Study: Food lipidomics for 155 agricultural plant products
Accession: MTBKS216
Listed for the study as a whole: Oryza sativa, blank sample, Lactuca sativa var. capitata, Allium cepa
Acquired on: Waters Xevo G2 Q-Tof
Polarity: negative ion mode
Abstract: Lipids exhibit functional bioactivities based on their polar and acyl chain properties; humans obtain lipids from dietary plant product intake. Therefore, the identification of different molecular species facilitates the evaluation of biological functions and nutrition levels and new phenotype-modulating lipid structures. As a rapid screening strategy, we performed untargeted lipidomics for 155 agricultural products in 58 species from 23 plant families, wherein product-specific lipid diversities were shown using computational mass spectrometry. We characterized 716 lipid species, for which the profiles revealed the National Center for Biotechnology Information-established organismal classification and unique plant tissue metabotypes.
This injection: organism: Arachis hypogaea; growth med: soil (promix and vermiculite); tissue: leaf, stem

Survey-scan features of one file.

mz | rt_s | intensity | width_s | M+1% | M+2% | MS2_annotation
826.6297 | 362 | 1.0e4 | 7 | 56 | 15 | C47H90NO8P [M-H]-
847.6277 | 362 | 2.4e3 | 5 | 71 | - |
765.6137 | 362 | 1.6e3 | 14 | 37 | - |
828.6478 | 362 | 1.4e3 | 9 | - | - |
857.6459 | 363 | 1.4e4 | 5 | 56 | - |
559.4726 | 365 | 4.5e4 | 6 | 39 | 10 | C36H63O4-
719.4499 | 365 | 1.1e3 | 5 | 35 | - |
869.5561 | 367 | 1.5e4 | 6 | 77 | 29 |
1081.7568 | 367 | 2.7e3 | 4 | - | - |
712.6385 | 367 | 3.0e3 | 7 | 58 | - |
742.6526 | 367 | 1.2e3 | 4 | - | - |
702.6170 | 367 | 1.1e3 | 4 | 60 | - |
712.6485 | 368 | 4.5e3 | 4 | 39 | - |
729.6301 | 368 | 1.3e3 | 6 | - | - |
1004.7516 | 369 | 1.1e3 | 7 | - | - |
849.6356 | 371 | 2.8e3 | 7 | 55 | 56 |
724.6439 | 371 | 1.8e3 | 5 | 67 | 16 |
876.6574 | 371 | 1.2e3 | 7 | - | - |
859.6643 | 371 | 1.6e4 | 5 | 54 | 20 |
764.6094 | 371 | 2.7e3 | 7 | - | - |
708.6489 | 371 | 1.7e3 | 5 | - | - |
771.6486 | 371 | 1.6e3 | 5 | 34 | 20 |
695.4724 | 371 | 1.1e3 | 7 | - | - |
868.6296 | 371 | 1.0e3 | 7 | - | - |
745.6263 | 371 | 9.7e2 | 7 | - | - |
587.5039 | 372 | 7.1e3 | 5 | 37 | 12 |
754.6556 | 372 | 3.0e3 | 5 | - | - |
744.6276 | 372 | 2.4e3 | 6 | 46 | - |
1029.7578 | 374 | 6.3e3 | 5 | 52 | 22 |
944.7384 | 375 | 2.8e3 | 5 | 59 | - |
898.7281 | 375 | 1.0e3 | 4 | - | - |
934.7059 | 375 | 1.7e3 | 6 | 74 | 44 |
961.7291 | 375 | 1.1e3 | 4 | - | - |
937.7062 | 375 | 9.7e2 | 5 | - | - |
885.6775 | 376 | 2.1e3 | 5 | 68 | 21 |
915.6866 | 376 | 1.0e3 | 4 | - | - |
841.6539 | 377 | 2.0e3 | 5 | 32 | - |
195.8077 | 377 | 1.1e3 | 2 | - | - |
869.5586 | 377 | 3.4e3 | 6 | - | - |
840.6475 | 378 | 3.7e3 | 7 | - | - |
671.4664 | 378 | 2.3e3 | 30 | 40 | - |
451.4525 | 379 | 6.8e3 | 5 | 37 | 8 |
1057.7565 | 379 | 1.9e3 | 5 | 55 | - |
1058.7473 | 379 | 1.6e3 | 5 | - | - |
573.4886 | 380 | 7.0e3 | 4 | 37 | 12 |
773.6553 | 382 | 1.4e3 | 4 | - | - |
643.5927 | 382 | 1.0e3 | 2 | - | - |
756.6678 | 382 | 2.1e3 | 6 | - | - |
746.6461 | 382 | 1.3e3 | 3 | 59 | 32 |
773.6635 | 382 | 9.8e2 | 4 | 64 | - |
726.6622 | 382 | 1.7e3 | 6 | - | - |
197.8082 | 382 | 1.0e3 | 2 | - | - |
743.6497 | 382 | 1.2e3 | 3 | 35 | - |
642.5846 | 383 | 2.5e3 | 6 | 61 | 15 |
176.8420 | 383 | 1.2e3 | 3 | - | - |
642.5787 | 383 | 4.3e3 | 4 | 36 | 9 |
1084.7667 | 383 | 1.4e3 | 3 | - | - |
915.6950 | 383 | 1.3e3 | 1 | - | - |
671.4602 | 383 | 2.1e3 | 2 | - | - |
1055.7734 | 383 | 1.1e3 | 2 | - | - |
109.0405 | 383 | 1.0e3 | 7 | - | - |
1056.7761 | 383 | 1.1e3 | 2 | - | - |
705.5786 | 384 | 1.1e3 | 5 | - | - |
669.4546 | 384 | 1.2e3 | 5 | - | - |
914.6831 | 384 | 1.9e3 | 15 | - | - |
158.9755 | 385 | 1.8e3 | 27 | 15 | - |
1083.7703 | 385 | 1.3e3 | 5 | - | - |
755.6558 | 385 | 1.8e3 | 4 | - | - |
728.6308 | 385 | 1.0e3 | 4 | - | - |
1005.7580 | 386 | 5.7e3 | 4 | 69 | 25 |
738.6603 | 386 | 3.2e3 | 4 | - | - |
555.4761 | 386 | 1.4e3 | 2 | 42 | - |
100.9334 | 386 | 2.2e3 | 16 | 11 | - |
555.4791 | 386 | 1.4e3 | 5 | 40 | - |
739.6610 | 386 | 1.4e3 | 5 | 34 | - |
729.6395 | 387 | 1.0e3 | 1 | - | - |
142.8844 | 387 | 1.0e3 | 2 | - | - |
695.4651 | 388 | 1.6e3 | 7 | - | - |
629.5136 | 389 | 6.8e3 | 4 | 39 | - |
738.6695 | 389 | 1.1e3 | 2 | - | - |
615.5357 | 390 | 1.0e3 | 2 | - | - |
1443.9355 | 390 | 3.6e3 | 6 | 75 | 36 |
672.4736 | 390 | 1.2e3 | 3 | - | - |
631.5179 | 390 | 1.3e3 | 3 | - | - |
914.6758 | 390 | 1.1e3 | 3 | - | - |
1031.7754 | 391 | 1.4e3 | 8 | - | - |
885.6802 | 391 | 5.9e3 | 5 | 59 | 19 |
875.6623 | 391 | 1.9e3 | 4 | 78 | 55 |
854.6631 | 392 | 3.3e3 | 5 | 49 | - |
875.6487 | 392 | 2.1e3 | 6 | - | - |
176.8433 | 393 | 2.6e3 | 8 | - | - |
1032.7738 | 393 | 1.1e3 | 6 | - | - |
178.8424 | 393 | 4.3e3 | 9 | - | - |
180.8391 | 393 | 2.1e3 | 7 | - | - |
587.5039 | 395 | 2.3e5 | 5 | 43 | 10 | C38H67O4-
747.4863 | 395 | 1.1e4 | 6 | 59 | 22 |
650.4999 | 395 | 9.8e3 | 5 | 44 | 13 |
1177.0116 | 395 | 5.2e3 | 5 | 54 | - |
176.8455 | 395 | 3.1e3 | 9 | - | - |
623.4807 | 395 | 2.7e3 | 6 | - | - |
655.4878 | 395 | 1.6e3 | 7 | - | - |
750.3443 | 395 | 1.5e3 | 6 | 41 | - |
765.3543 | 395 | 1.3e3 | 7 | - | - |
685.4747 | 395 | 1.2e3 | 6 | - | - |
695.4698 | 395 | 1.0e3 | 6 | - | - |
657.5186 | 395 | 9.9e2 | 5 | - | - |
671.5335 | 396 | 3.2e3 | 5 | 40 | - |
651.4999 | 396 | 2.7e3 | 6 | 45 | - |
767.3572 | 396 | 1.4e3 | 7 | 22 | 70 |
740.6803 | 397 | 1.5e3 | 6 | - | - |
887.6935 | 399 | 6.3e3 | 5 | 50 | 15 |
1057.7788 | 399 | 1.8e3 | 8 | 63 | 44 |
542.5307 | 399 | 1.3e3 | 9 | 34 | - |
877.6683 | 399 | 1.2e3 | 5 | - | - |
615.5330 | 402 | 6.0e3 | 5 | 46 | - |
616.5398 | 403 | 2.2e3 | 6 | 36 | - |
695.4599 | 403 | 1.3e3 | 4 | - | - |
533.4935 | 403 | 1.1e3 | 8 | - | - |
1445.9360 | 404 | 4.7e3 | 7 | - | - |
180.8405 | 404 | 1.1e3 | 4 | - | - |
299.2040 | 404 | 9.9e2 | 2 | - | - |
195.8105 | 405 | 9.8e2 | 10 | - | - |
1447.9445 | 405 | 2.0e3 | 9 | - | - |
1446.9409 | 406 | 4.0e3 | 7 | - | - |
695.4667 | 407 | 1.5e3 | 2 | - | - |
672.4644 | 407 | 9.7e2 | 10 | - | - |
602.5210 | 409 | 6.2e3 | 5 | 27 | - |
1034.7907 | 409 | 1.1e3 | 4 | - | - |
601.5189 | 410 | 1.8e4 | 5 | 42 | 9 | C39H69O4-
479.4828 | 412 | 5.5e3 | 4 | 35 | - |
696.4651 | 413 | 1.1e3 | 6 | - | - |
863.6181 | 414 | 2.2e3 | 4 | 42 | - |
197.8087 | 415 | 1.3e3 | 6 | - | - |
195.8114 | 415 | 1.2e3 | 3 | - | - |
587.4992 | 415 | 9.8e2 | 5 | - | - |
862.6133 | 415 | 3.7e3 | 4 | - | - |
695.4615 | 417 | 1.7e3 | 4 | - | - |
1448.9629 | 417 | 4.0e3 | 8 | - | - |
587.5096 | 417 | 1.0e3 | 3 | - | - |
109.0416 | 417 | 9.9e2 | 4 | - | - |
1450.9796 | 417 | 9.7e2 | 1 | 21 | - |
1447.9570 | 419 | 4.2e3 | 8 | - | - |
1449.9610 | 420 | 1.7e3 | 6 | - | - |
775.5158 | 423 | 5.5e3 | 5 | 59 | 24 |
615.5349 | 423 | 1.1e5 | 5 | 44 | 11 | C40H71O4-
678.5297 | 423 | 5.6e3 | 5 | 39 | 11 |
651.5090 | 423 | 2.1e3 | 4 | - | - |
700.5607 | 423 | 1.7e3 | 4 | - | - |
795.3848 | 423 | 9.6e2 | 5 | - | - |
699.5655 | 424 | 2.2e3 | 5 | - | - |
1232.0660 | 424 | 1.7e3 | 4 | 113 | - |
180.8402 | 424 | 1.5e3 | 11 | - | - |
178.8422 | 425 | 3.1e3 | 13 | - | - |
615.6755 | 425 | 1.1e3 | 5 | - | - |
1037.7816 | 425 | 1.1e3 | 5 | 60 | - |
672.4693 | 430 | 1.1e3 | 5 | 35 | - |
643.5679 | 431 | 4.9e3 | 4 | 39 | 11 |
669.4491 | 431 | 9.9e2 | 5 | - | - |
1423.9753 | 432 | 1.1e3 | 4 | - | - |
695.4661 | 436 | 1.1e3 | 8 | - | - |
629.5515 | 437 | 3.5e3 | 5 | - | - |
630.5525 | 438 | 1.9e3 | 4 | 30 | - |
1449.9833 | 438 | 1.1e3 | 4 | - | - |
561.5270 | 438 | 1.7e3 | 8 | - | - |
197.8101 | 440 | 1.1e3 | 2 | - | - |
1449.9630 | 440 | 9.7e2 | 2 | - | - |
615.5349 | 442 | 1.2e3 | 5 | - | - |
197.8073 | 442 | 1.1e3 | 6 | - | - |
507.5153 | 442 | 4.0e3 | 4 | 46 | - |
561.5249 | 442 | 1.0e3 | 6 | - | - |
100.9331 | 443 | 2.2e3 | 6 | - | - |
158.9759 | 444 | 1.7e3 | 25 | - | - |
671.4650 | 445 | 2.2e3 | 30 | - | - |
695.4635 | 445 | 1.1e3 | 11 | 41 | - |
176.8436 | 446 | 1.6e3 | 10 | - | - |
197.8104 | 447 | 1.3e3 | 3 | - | - |
671.4611 | 447 | 1.8e3 | 8 | - | - |
197.8075 | 448 | 1.2e3 | 7 | - | - |
643.5678 | 450 | 1.8e4 | 4 | 49 | 12 |
178.8413 | 451 | 2.3e3 | 15 | - | - |
695.4772 | 454 | 1.4e3 | 2 | - | - |
176.8445 | 454 | 1.4e3 | 7 | - | - |
299.2024 | 455 | 1.2e3 | 1 | - | - |
672.4682 | 456 | 1.0e3 | 9 | - | - |
671.4655 | 458 | 2.1e3 | 34 | - | - |
697.4766 | 458 | 1.0e3 | 5 | - | - |
197.8078 | 460 | 1.3e3 | 2 | - | - |
176.8429 | 460 | 1.7e3 | 25 | - | - |
195.8114 | 460 | 1.2e3 | 3 | - | - |
109.0407 | 460 | 1.1e3 | 1 | - | - |
197.8075 | 462 | 1.2e3 | 3 | - | - |
109.0373 | 463 | 1.4e3 | 1 | - | - |
100.9330 | 464 | 2.0e3 | 12 | - | - |
109.0416 | 466 | 1.2e3 | 2 | - | - |
176.8405 | 466 | 1.5e3 | 2 | - | - |
299.2007 | 468 | 1.3e3 | 12 | - | - |
695.4650 | 468 | 1.3e3 | 19 | - | - |
862.6842 | 468 | 1.2e3 | 3 | - | - |
615.4970 | 468 | 1.5e3 | 4 | - | - |
777.6711 | 469 | 1.2e3 | 4 | - | - |
535.5505 | 469 | 1.3e3 | 6 | 43 | - |
748.6158 | 472 | 8.8e3 | 8 | 58 | 17 |
969.7717 | 473 | 9.6e2 | 5 | - | - |
971.7894 | 480 | 1.8e3 | 4 | 64 | - |
180.8373 | 480 | 1.3e3 | 7 | - | - |
109.0423 | 482 | 9.6e2 | 2 | - | - |
695.4669 | 482 | 1.1e3 | 11 | - | - |
158.9757 | 487 | 1.5e3 | 23 | - | - |
178.8408 | 487 | 2.0e3 | 2 | - | - |
176.8442 | 488 | 1.6e3 | 8 | - | - |
695.4560 | 493 | 1.4e3 | 2 | - | - |
158.9727 | 495 | 1.3e3 | 2 | - | - |
180.8400 | 496 | 1.4e3 | 2 | - | - |
695.4679 | 497 | 1.0e3 | 9 | - | - |
805.7127 | 497 | 1.4e3 | 2 | - | - |
176.8428 | 498 | 2.0e3 | 10 | - | - |
197.8090 | 499 | 1.5e3 | 4 | - | - |
100.9336 | 500 | 1.9e3 | 13 | - | - |
563.5753 | 501 | 1.3e3 | 2 | - | - |
671.4635 | 502 | 1.9e3 | 20 | - | - |
671.4696 | 503 | 1.8e3 | 4 | - | - |
671.4627 | 506 | 2.2e3 | 6 | - | - |
109.0403 | 507 | 1.0e3 | 5 | - | - |
695.4670 | 510 | 1.2e3 | 3 | - | - |
197.8071 | 511 | 1.3e3 | 5 | - | - |
195.8116 | 512 | 1.0e3 | 5 | - | - |
695.4638 | 514 | 1.1e3 | 3 | - | - |
671.4674 | 515 | 1.5e3 | 4 | - | - |
176.8438 | 516 | 1.6e3 | 14 | - | - |
695.4669 | 519 | 1.1e3 | 12 | 48 | - |
671.4657 | 520 | 1.7e3 | 9 | 32 | - |
109.0408 | 521 | 1.0e3 | 6 | - | - |
158.9765 | 524 | 1.4e3 | 3 | - | - |
197.8076 | 525 | 1.2e3 | 1 | - | - |
299.2011 | 525 | 1.1e3 | 5 | - | - |
144.8800 | 527 | 1.0e3 | 1 | - | - |
197.8084 | 528 | 9.8e2 | 11 | - | - |
671.4670 | 529 | 1.8e3 | 13 | - | - |
180.8399 | 530 | 1.4e3 | 9 | - | - |
320.7161 | 530 | 9.6e2 | 2 | - | - |
591.6106 | 532 | 1.0e3 | 4 | 35 | - |
195.8100 | 533 | 1.0e3 | 3 | - | - |
176.8439 | 534 | 1.8e3 | 17 | - | - |
100.9330 | 538 | 1.7e3 | 30 | - | - |
299.2008 | 544 | 9.6e2 | 7 | - | - |
695.4709 | 546 | 1.2e3 | 2 | - | - |
197.8094 | 546 | 1.0e3 | 3 | - | - |
671.4625 | 547 | 1.1e3 | 2 | - | - |
180.8386 | 547 | 9.9e2 | 4 | - | - |
109.0382 | 548 | 1.0e3 | 2 | - | - |
180.8419 | 549 | 1.0e3 | 2 | - | - |
671.4662 | 552 | 1.4e3 | 21 | 51 | - |
974.8029 | 557 | 1.1e3 | 6 | - | - |
180.8396 | 558 | 1.4e3 | 5 | - | - |
219.8445 | 565 | 1.0e3 | 4 | - | - |
180.8408 | 565 | 1.2e3 | 3 | - | - |
697.4805 | 570 | 9.7e2 | 3 | - | - |
109.0406 | 570 | 1.3e3 | 5 | - | - |
671.4658 | 574 | 1.5e3 | 16 | - | - |
100.9327 | 574 | 1.5e3 | 18 | - | - |
158.9750 | 577 | 1.7e3 | 20 | - | - |
695.4679 | 579 | 1.1e3 | 7 | - | - |
144.8800 | 580 | 9.6e2 | 1 | - | - |
197.8090 | 581 | 1.1e3 | 4 | - | - |
180.8398 | 581 | 1.4e3 | 40 | - | - |
671.4670 | 588 | 1.4e3 | 19 | - | - |
299.1977 | 588 | 1.0e3 | 2 | - | - |
197.8079 | 588 | 1.0e3 | 6 | - | - |
178.8419 | 593 | 2.7e3 | 115 | - | - |
176.8437 | 594 | 2.1e3 | 51 | - | - |
100.9319 | 595 | 1.5e3 | 2 | - | - |
299.2039 | 600 | 1.1e3 | 8 | - | - |
299.2015 | 606 | 1.0e3 | 8 | - | - |
197.8071 | 609 | 1.2e3 | 3 | - | - |
180.8387 | 609 | 1.4e3 | 6 | - | - |
938.5219 | 610 | 1.2e3 | 2 | - | - |
669.4465 | 611 | 9.7e2 | 2 | 21 | - |
299.2019 | 612 | 1.0e3 | 5 | - | - |
937.5318 | 613 | 1.4e3 | 3 | - | - |
109.0390 | 617 | 1.1e3 | 4 | - | - |
671.4648 | 621 | 1.2e3 | 12 | 60 | - |
671.4704 | 621 | 1.2e3 | 3 | 64 | - |
299.2055 | 621 | 9.9e2 | 4 | - | - |
180.8401 | 627 | 1.3e3 | 4 | - | - |
176.8443 | 631 | 1.7e3 | 8 | - | - |
144.8817 | 632 | 1.1e3 | 2 | - | - |
299.2021 | 632 | 9.6e2 | 4 | - | - |
671.4690 | 634 | 1.1e3 | 6 | - | - |
178.8418 | 636 | 2.8e3 | 63 | - | - |
671.4640 | 639 | 1.2e3 | 13 | - | - |
180.8396 | 644 | 1.4e3 | 14 | - | - |
299.2000 | 647 | 9.7e2 | 10 | - | - |
158.9755 | 647 | 1.3e3 | 12 | - | - |
109.0407 | 648 | 1.2e3 | 5 | - | - |
180.8377 | 656 | 1.1e3 | 4 | - | - |
109.0410 | 658 | 1.0e3 | 7 | - | - |
176.8432 | 661 | 1.9e3 | 19 | - | - |
180.8398 | 662 | 1.1e3 | 13 | - | - |
197.8064 | 662 | 1.1e3 | 3 | - | - |
176.8431 | 670 | 1.8e3 | 15 | - | - |
671.4640 | 671 | 1.2e3 | 6 | - | - |
100.9333 | 673 | 1.5e3 | 13 | - | - |
671.4604 | 677 | 1.2e3 | 2 | - | - |
180.8423 | 682 | 9.7e2 | 3 | - | - |
180.8396 | 682 | 1.3e3 | 8 | - | - |
158.9758 | 684 | 1.4e3 | 10 | - | - |
671.4695 | 686 | 1.2e3 | 4 | - | - |
142.8810 | 686 | 1.2e3 | 2 | - | - |
671.4624 | 687 | 9.6e2 | 3 | - | - |
176.8437 | 688 | 2.0e3 | 13 | - | - |
671.4648 | 693 | 1.1e3 | 4 | - | - |
100.9344 | 695 | 1.5e3 | 4 | - | - |
671.4629 | 696 | 1.0e3 | 2 | - | - |
176.8451 | 699 | 1.6e3 | 6 | - | - |
158.9748 | 702 | 1.4e3 | 4 | 17 | - |
109.0401 | 703 | 1.2e3 | 3 | - | - |
699.4989 | 705 | 1.2e3 | 2 | - | - |
158.9759 | 707 | 1.5e3 | 8 | - | - |
671.4710 | 708 | 1.0e3 | 8 | - | - |
299.2033 | 716 | 9.7e2 | 3 | - | - |
180.8404 | 717 | 1.6e3 | 25 | - | - |
671.4635 | 724 | 1.1e3 | 4 | - | - |
671.4685 | 727 | 1.0e3 | 6 | - | - |
219.8449 | 728 | 1.2e3 | 1 | - | - |
176.8438 | 735 | 1.6e3 | 8 | - | - |
671.4697 | 737 | 1.1e3 | 8 | - | - |
109.0412 | 738 | 1.1e3 | 2 | - | - |
158.9756 | 745 | 1.4e3 | 10 | 19 | - |
322.7131 | 750 | 1.0e3 | 2 | - | - |
109.0417 | 752 | 9.7e2 | 1 | - | - |
158.9759 | 752 | 1.1e3 | 13 | - | - |
180.8402 | 752 | 1.1e3 | 9 | - | - |
100.9333 | 753 | 1.3e3 | 4 | - | - |
176.8459 | 757 | 1.5e3 | 3 | - | - |
671.4658 | 763 | 1.9e3 | 16 | - | - |
695.4654 | 763 | 9.9e2 | 6 | - | - |
672.4693 | 767 | 1.0e3 | 2 | - | - |
672.4639 | 768 | 9.7e2 | 1 | 56 | - |
180.8389 | 769 | 1.6e3 | 8 | - | - |
672.4658 | 772 | 9.6e2 | 3 | - | - |
219.8443 | 774 | 1.1e3 | 6 | - | - |
178.8421 | 781 | 3.2e3 | 72 | - | - |
176.8431 | 784 | 2.1e3 | 31 | - | - |
180.8411 | 786 | 1.5e3 | 4 | - | - |
180.8407 | 789 | 1.3e3 | 10 | - | - |
109.0399 | 795 | 1.1e3 | 1 | - | - |
219.8458 | 799 | 1.1e3 | 6 | - | - |
180.8413 | 806 | 1.0e3 | 4 | - | - |
176.8451 | 817 | 1.2e3 | 3 | - | - |
176.8404 | 817 | 1.2e3 | 2 | - | - |
176.8436 | 819 | 1.5e3 | 7 | - | - |
219.8475 | 826 | 1.1e3 | 6 | - | - |
180.8415 | 827 | 1.1e3 | 7 | - | - |
178.8424 | 842 | 2.3e3 | 15 | - | - |
219.8454 | 844 | 9.9e2 | 4 | - | - |
219.8460 | 854 | 1.3e3 | 6 | - | - |
219.8490 | 856 | 1.1e3 | 2 | - | - |
176.8437 | 866 | 1.3e3 | 12 | - | - |
